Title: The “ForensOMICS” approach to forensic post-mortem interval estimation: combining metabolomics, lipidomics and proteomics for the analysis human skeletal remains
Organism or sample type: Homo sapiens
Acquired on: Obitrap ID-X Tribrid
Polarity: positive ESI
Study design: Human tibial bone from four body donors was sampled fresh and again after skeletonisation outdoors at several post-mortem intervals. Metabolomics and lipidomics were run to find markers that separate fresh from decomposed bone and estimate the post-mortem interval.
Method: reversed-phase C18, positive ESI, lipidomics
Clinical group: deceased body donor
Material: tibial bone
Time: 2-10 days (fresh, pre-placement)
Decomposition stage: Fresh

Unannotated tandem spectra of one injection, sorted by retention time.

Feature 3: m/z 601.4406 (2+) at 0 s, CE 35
114.157 6
117.091 11
118.068 5
118.121 6
120.536 5
122.561 5
131.070 6
133.086 100
147.608 6
149.031 6
150.811 5
172.428 6
173.454 22
173.463 53
177.112 51
178.116 13
199.659 7
221.139 30
221.640 15
251.370 7
255.047 8
281.410 8
309.193 7
593.931 10

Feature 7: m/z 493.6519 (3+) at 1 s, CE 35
127.483 9
133.086 68
136.646 10
138.879 9
140.243 11
147.328 10
147.338 12
147.348 14
147.358 47
147.367 26
147.377 21
147.386 13
173.459 100
177.112 43
212.533 12
215.063 12
221.140 18
221.641 11
226.885 12
259.857 13
322.248 13
340.284 14
350.362 15
374.683 15
401.936 14
436.563 15
463.357 13
1095.382 13
1293.499 16
1313.694 15

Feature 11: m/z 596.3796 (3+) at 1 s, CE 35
144.084 12
144.093 12
173.123 14
173.456 100
173.465 58
177.112 41
192.978 13
198.006 13
201.707 15
204.636 15
242.220 17
243.152 22
258.323 18
283.176 23
446.548 17
469.910 17
579.484 35
685.359 17
719.619 18
765.126 19
1102.257 24
1145.784 23

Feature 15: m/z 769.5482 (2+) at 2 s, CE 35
131.071 6
133.086 100
156.393 4
173.459 68
175.097 9
177.112 54
199.126 9
207.639 7
219.123 5
221.139 15
221.641 5
243.152 5
254.003 5
265.166 7
282.213 5
283.176 8
309.191 9
341.343 21
353.218 8
376.731 5
385.368 13
387.689 5
397.246 7
460.288 5
468.560 5
510.003 5
761.040 7
761.536 16
769.549 23
917.572 5
960.590 7
961.596 6
1004.620 8
1005.630 6
1213.878 9
1301.945 11

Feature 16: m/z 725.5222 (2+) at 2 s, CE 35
131.071 7
132.486 6
133.086 82
133.758 5
134.090 18
135.091 6
152.282 6
156.302 6
169.545 7
173.461 100
177.113 40
178.116 13
186.206 8
221.139 21
228.928 7
309.191 9
340.376 7
412.772 8
590.717 16
718.012 19
727.030 17
891.368 9
918.574 9
1030.526 9
1414.424 9

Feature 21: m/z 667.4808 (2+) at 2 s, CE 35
121.878 4
131.070 8
133.086 100
156.736 4
173.453 9
173.463 45
175.097 7
177.112 43
188.891 5
199.125 18
199.626 5
208.131 8
221.139 30
243.152 10
269.285 6
273.813 6
283.176 11
309.191 6
313.311 16
327.202 5
353.217 6
357.338 11
362.919 5
363.635 5
529.320 6
547.336 7
659.469 10
667.480 11
710.747 5
784.487 8
828.526 7
908.735 7
916.558 7
1053.763 8
1096.798 7
1097.799 9

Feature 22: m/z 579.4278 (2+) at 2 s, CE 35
117.091 14
131.070 7
133.086 100
155.099 5
173.461 56
175.096 10
177.112 54
199.125 12
203.052 6
221.139 31
239.149 6
243.151 9
265.166 6
283.176 13
309.190 6
311.080 6
313.310 10
353.218 8
357.337 7
419.370 6
446.864 5
450.279 7
517.765 6
581.470 6
591.357 8
635.388 7
679.414 9
696.439 12
723.436 17
767.458 9
784.493 9
828.522 6
876.667 7
920.684 7
964.710 9
1008.745 8

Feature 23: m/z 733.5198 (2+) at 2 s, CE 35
129.654 8
133.086 75
134.988 7
135.109 7
161.637 8
173.457 100
173.466 18
177.112 38
181.063 9
184.072 9
184.318 8
221.139 15
221.640 20
239.149 11
375.389 10
378.176 11
409.954 10
457.970 9
735.021 18
1063.441 11
1186.835 13

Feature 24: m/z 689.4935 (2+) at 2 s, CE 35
133.086 85
134.090 14
134.095 6
136.466 7
151.956 5
156.171 7
173.461 100
175.097 8
177.112 34
178.116 11
185.204 6
199.626 9
221.139 21
240.656 8
245.926 8
254.637 7
267.200 7
392.901 8
397.245 12
610.958 8
673.496 11
691.463 15

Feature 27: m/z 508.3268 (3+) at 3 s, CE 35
133.086 42
135.457 5
140.798 4
141.965 5
150.346 5
158.170 6
173.460 100
177.112 16
199.126 6
221.139 15
229.653 6
308.996 7
372.107 7
372.137 8
491.432 20
517.882 8
602.209 7
897.706 9
1248.650 7
1275.936 8
1472.059 10

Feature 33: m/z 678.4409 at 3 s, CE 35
112.913 83
114.889 72
115.093 76
213.267 71
443.544 93
617.678 80
678.444 100

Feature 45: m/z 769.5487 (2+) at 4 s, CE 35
131.070 8
133.086 100
134.089 7
161.117 7
173.454 27
173.464 33
175.095 7
177.104 7
177.112 55
178.115 5
199.126 14
219.124 5
221.139 31
229.652 8
265.164 10
283.175 10
308.802 5
309.192 8
327.201 8
341.342 20
353.218 8
385.369 11
471.748 5
476.334 5
761.532 8
769.547 22
960.607 7
1048.641 8
1049.648 7
1063.923 6
1124.823 8
1137.712 9
1169.855 8
1213.891 6
1257.913 7
1389.349 7

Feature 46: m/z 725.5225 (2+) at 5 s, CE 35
131.070 7
133.086 100
134.089 15
136.899 5
156.580 5
173.454 36
173.464 47
175.097 7
177.112 47
191.119 6
199.126 6
211.699 7
221.139 31
221.640 9
243.152 7
264.705 7
265.165 11
283.176 11
359.711 7
385.366 8
397.247 8
491.803 6
530.793 7
590.712 12
591.533 6
637.000 6
695.508 7
829.515 7
1037.773 9
1081.806 8
1123.526 7
1130.662 7

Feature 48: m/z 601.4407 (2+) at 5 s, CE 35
117.091 13
133.086 100
134.090 11
144.082 5
155.099 5
173.458 50
175.097 8
177.105 6
177.112 39
178.116 9
221.139 17
221.640 9
243.152 6
265.165 6
283.176 9
309.191 6
314.315 10
317.676 6
353.218 5
362.586 6
365.613 6
416.259 8
417.262 8
429.499 6
519.343 6
547.685 6
590.577 6
593.426 11
677.428 7
680.422 7
829.527 9
924.885 6
965.716 8
1010.742 7
1053.765 7
1168.480 6

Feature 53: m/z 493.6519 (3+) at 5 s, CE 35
126.631 6
133.086 64
154.222 9
156.679 9
166.861 8
168.107 15
169.415 7
173.459 100
175.756 7
177.112 36
192.116 8
195.777 8
197.476 8
221.138 33
221.420 11
243.296 10
288.922 10
307.769 9
387.578 9
520.852 10
581.941 10
737.500 10

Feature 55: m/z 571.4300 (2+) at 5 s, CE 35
117.091 11
133.086 100
134.090 13
147.339 13
147.349 14
147.359 38
147.369 13
147.389 10
155.601 9
164.921 31
169.232 10
173.459 79
177.112 48
178.116 10
185.127 10
193.752 10
199.126 10
222.141 15
231.073 10
232.908 67
248.516 10
265.164 13
300.835 13
300.895 49
303.081 10
342.667 12
368.823 56
368.884 22
390.816 17
394.607 10
429.268 22
436.811 32
483.495 11
490.804 11
555.437 11
592.427 12

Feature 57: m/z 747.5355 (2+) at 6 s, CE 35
131.120 10
133.086 100
135.971 12
141.854 13
147.922 12
149.489 12
151.922 14
152.223 15
173.454 82
173.464 82
177.112 69
221.139 34
233.585 15
234.255 14
239.809 17
271.517 14
329.949 18
341.339 15
371.623 20
385.370 22
396.224 19
449.468 17
598.044 16
677.176 17
892.967 17
1102.081 19

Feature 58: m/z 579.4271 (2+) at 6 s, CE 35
118.203 8
120.948 8
133.086 47
136.872 7
144.604 8
149.012 10
158.030 9
172.826 8
173.457 100
173.466 23
177.112 16
177.265 9
196.721 9
198.059 9
199.124 11
221.139 18
237.548 9
286.328 12
410.669 10
526.223 12
536.380 12
699.511 11
1001.091 12
1147.879 13

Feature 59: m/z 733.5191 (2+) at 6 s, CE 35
125.971 9
133.086 63
144.094 8
170.213 9
173.459 100
177.112 20
205.964 10
207.394 11
207.639 11
221.139 14
225.751 11
227.281 10
235.277 10
295.042 14
313.310 12
533.609 11
540.199 11
1399.468 12

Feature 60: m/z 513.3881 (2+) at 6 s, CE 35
101.950 5
102.519 5
104.003 6
104.421 6
113.065 6
116.508 6
117.091 9
133.086 88
138.755 7
171.502 7
173.206 7
173.453 18
173.462 92
177.112 54
182.218 7
206.469 8
221.139 20
258.263 8
318.793 10
327.201 16
328.206 25
336.803 11
341.731 8
357.339 11
381.802 26
384.237 25
408.789 23
426.799 50
471.797 81
489.807 100
496.393 22
547.334 10
639.508 11
649.650 10
652.412 11
719.921 9

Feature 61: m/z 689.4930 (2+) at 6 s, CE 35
126.507 10
130.681 7
131.071 7
133.086 100
134.090 20
137.604 8
143.227 8
144.406 7
144.575 8
147.310 8
147.338 16
147.348 16
147.358 34
147.368 15
147.378 12
147.387 8
159.767 8
173.074 8
173.458 74
177.112 46
178.116 10
187.316 10
221.139 31
260.703 11
309.191 13
313.311 16
314.314 11
335.381 10
336.164 10
536.705 11
718.988 11
962.264 10
982.084 11
1098.801 18
1137.488 13
1142.816 13

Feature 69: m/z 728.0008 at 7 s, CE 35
89.060 100
133.087 83
152.915 28
177.114 50
187.138 28
285.203 32
402.861 30
538.726 33
702.113 32

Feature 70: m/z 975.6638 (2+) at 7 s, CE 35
161.675 7
173.454 49
173.464 100
199.126 7
236.479 9
271.721 9
348.232 11
454.639 10
493.519 11
637.182 13
650.305 11
957.755 13
1049.064 11
1200.518 10

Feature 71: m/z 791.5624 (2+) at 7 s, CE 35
132.271 7
133.086 100
134.163 5
152.333 6
155.298 7
171.484 7
173.453 13
173.462 85
177.112 28
209.847 7
216.164 7
221.139 35
229.652 10
236.451 7
243.152 11
341.341 11
353.217 11
369.561 9
385.368 11
442.958 10
545.502 9
1345.969 9

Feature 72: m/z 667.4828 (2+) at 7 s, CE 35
131.070 6
133.086 100
134.089 7
173.453 11
173.463 42
177.112 42
199.127 9
221.139 26
248.115 6
265.165 10
281.335 6
283.176 9
300.635 5
313.310 16
353.219 9
357.337 11
397.245 9
407.479 5
428.158 5
451.603 5
463.402 6
468.498 5
533.706 5
538.328 6
546.840 7
658.970 6
737.673 5
754.589 6
872.546 7
960.595 5
964.716 6
1008.742 7
1052.771 7
1053.771 7
1097.804 6
1191.475 6

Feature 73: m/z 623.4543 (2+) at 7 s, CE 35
117.091 12
131.071 5
133.086 100
134.090 5
173.462 64
175.097 5
177.112 50
178.115 7
199.125 16
199.627 7
207.638 6
221.139 29
229.652 7
251.665 8
265.165 5
283.175 7
309.191 10
313.311 17
353.219 8
357.337 15
371.228 5
408.405 5
492.449 6
494.303 7
614.940 9
652.824 5
696.439 10
715.975 6
723.434 8
740.464 9
828.516 8
872.541 11
964.710 9
979.395 5
1008.742 10
1053.771 6

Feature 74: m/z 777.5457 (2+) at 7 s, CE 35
133.086 100
134.089 7
147.343 6
147.353 11
147.363 12
147.373 6
147.382 5
161.117 6
173.461 32
175.097 6
177.112 43
199.126 14
221.139 24
221.639 5
229.652 8
243.152 6
283.175 6
309.190 8
313.310 15
353.217 7
357.338 6
397.243 9
480.818 5
680.231 5
769.029 5
769.533 9
1004.629 5
1005.624 6
1032.626 5
1048.650 5
1123.796 5
1141.817 6
1293.600 5
1317.929 6
1404.973 5
1405.989 5

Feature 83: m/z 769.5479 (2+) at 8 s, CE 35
131.070 8
133.086 100
134.089 6
161.118 7
173.455 33
173.465 26
177.112 36
192.680 4
198.276 5
199.126 10
221.139 29
231.015 4
238.166 5
243.152 14
283.176 8
297.316 5
309.192 8
341.342 15
353.219 11
385.370 14
477.010 5
628.253 5
696.383 5
761.036 5
769.547 16
798.545 5
872.540 5
1004.614 7
1031.619 7
1048.645 6
1124.824 7
1136.702 6
1212.871 9
1213.879 7
1301.937 9
1345.969 7

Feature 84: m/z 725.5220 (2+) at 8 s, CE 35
131.070 7
133.086 100
134.089 15
173.460 33
175.097 10
177.112 43
177.614 4
178.116 7
199.125 12
221.139 22
221.640 7
229.651 6
265.164 5
283.175 9
284.179 5
309.192 5
341.343 6
353.217 12
385.369 8
386.373 5
397.243 4
717.509 10
718.008 7
767.470 6
828.519 5
856.522 4
897.741 4
917.578 5
960.594 5
961.601 6
1009.782 4
1125.820 5
1169.856 12
1213.887 5
1257.914 6
1258.915 6

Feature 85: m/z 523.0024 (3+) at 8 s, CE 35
133.086 73
136.153 7
137.236 8
137.768 9
164.325 9
173.454 31
173.463 100
176.563 8
177.113 27
185.857 8
201.210 8
207.639 10
218.159 8
221.139 10
223.647 8
228.194 9
235.525 9
243.152 13
277.531 10
608.230 11
697.036 10
1128.472 11

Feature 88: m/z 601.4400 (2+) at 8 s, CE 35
115.926 5
117.091 8
119.133 5
129.065 5
131.070 7
131.082 6
132.756 6
133.086 79
134.089 10
140.745 5
142.400 6
146.715 6
173.458 100
177.112 35
180.709 7
199.125 7
221.139 18
221.641 7
240.294 8
241.205 8
253.691 7
309.191 9
314.315 7
358.341 10
431.907 8
545.137 9
697.437 8
700.775 8
775.080 8
807.748 8
965.727 16
1057.776 10

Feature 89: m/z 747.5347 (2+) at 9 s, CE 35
133.086 37
134.089 10
136.878 6
140.140 8
142.077 7
146.110 7
151.709 9
167.115 7
173.457 100
177.112 15
183.774 8
184.481 8
207.272 8
251.057 9
327.573 10
368.367 9
465.372 10
882.908 10
1016.430 9
1045.084 9
1187.398 10
1213.454 10
1292.677 11
1435.987 11

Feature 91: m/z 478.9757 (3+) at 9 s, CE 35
125.039 7
133.086 50
141.516 9
143.428 9
144.512 8
150.264 8
173.456 100
173.465 59
177.113 25
186.863 11
221.139 12
247.306 10
564.086 12
891.461 14

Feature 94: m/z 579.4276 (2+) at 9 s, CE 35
117.091 14
118.205 5
124.219 5
133.086 100
146.094 8
151.448 5
155.099 5
163.980 5
168.800 5
169.587 5
173.458 55
177.113 53
180.757 6
191.757 6
199.126 14
199.525 6
221.139 29
223.117 6
230.152 5
231.312 7
265.165 13
295.731 6
313.310 10
313.976 6
327.202 6
357.338 11
582.370 10
591.365 7
609.766 7
696.444 8
741.463 7
773.840 6
876.660 12
920.174 7
920.694 9
1096.455 7

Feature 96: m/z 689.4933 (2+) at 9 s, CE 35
123.585 7
124.081 7
133.086 100
133.679 7
134.089 11
138.355 6
138.704 6
173.460 88
173.899 7
177.112 34
177.614 10
179.003 8
204.479 8
221.139 20
283.176 12
314.314 10
332.196 8
425.513 9
838.990 10
899.450 9

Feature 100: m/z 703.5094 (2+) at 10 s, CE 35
131.070 7
133.086 100
155.099 7
166.613 8
173.461 92
175.097 7
177.112 59
195.477 7
199.126 7
199.797 6
219.123 7
221.139 40
221.640 6
229.652 6
243.151 8
283.175 7
291.697 7
298.996 7
341.343 10
353.218 13
355.794 10
371.230 11
385.369 10
414.755 7
441.853 7
542.904 7
695.496 12
785.502 7
872.534 9
916.570 10
1004.615 9
1080.800 11
1081.803 11
1124.830 14
1125.826 9
1228.229 8

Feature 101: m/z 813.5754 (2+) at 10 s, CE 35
137.858 8
153.789 7
155.507 9
164.170 9
173.453 29
173.463 100
177.112 48
221.139 26
229.969 8
232.699 9
238.234 10
238.644 9
282.190 9
300.149 10
341.342 20
667.389 10
744.989 11
813.572 24
1181.737 11
1267.539 13
1301.934 12
1330.569 12
1394.148 11

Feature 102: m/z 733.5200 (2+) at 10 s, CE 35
131.070 7
133.086 100
134.089 8
161.117 5
173.460 72
175.097 9
177.112 54
199.126 21
221.139 29
243.152 6
265.165 9
269.284 6
283.176 7
309.191 8
313.311 10
327.203 5
353.219 11
357.338 8
397.244 10
547.334 6
567.494 5
614.408 5
716.528 7
725.006 8
725.513 6
899.537 9
916.565 10
920.688 6
960.597 9
1019.412 5
1096.793 7
1097.788 6
1140.816 13
1141.826 6
1184.839 9
1317.931 6

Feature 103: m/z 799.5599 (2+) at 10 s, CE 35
133.086 100
134.089 8
137.305 5
149.994 5
161.117 6
173.457 73
175.097 9
177.112 47
196.348 6
221.139 12
221.641 7
229.652 8
256.798 6
265.166 8
283.176 13
309.190 9
313.311 23
315.146 7
347.323 6
348.474 7
353.218 11
357.337 14
358.975 7
385.020 6
428.088 7
627.444 8
650.201 7
754.197 6
757.193 7
791.546 15
799.557 23
811.151 9
1004.630 8
1096.788 8
1190.114 7
1364.289 7

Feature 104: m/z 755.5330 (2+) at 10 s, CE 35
130.551 6
131.071 8
133.086 100
133.885 7
147.329 6
147.338 10
147.349 8
147.358 21
147.367 7
147.378 7
147.387 6
148.396 6
150.623 7
157.897 7
159.102 7
173.459 55
175.097 13
176.852 5
177.112 43
178.116 7
199.126 9
221.139 25
223.519 7
256.474 7
313.311 16
353.218 7
357.337 12
441.054 7
451.552 7
462.203 7
615.655 7
628.753 7
706.425 7
747.520 15
748.021 11
1229.867 9
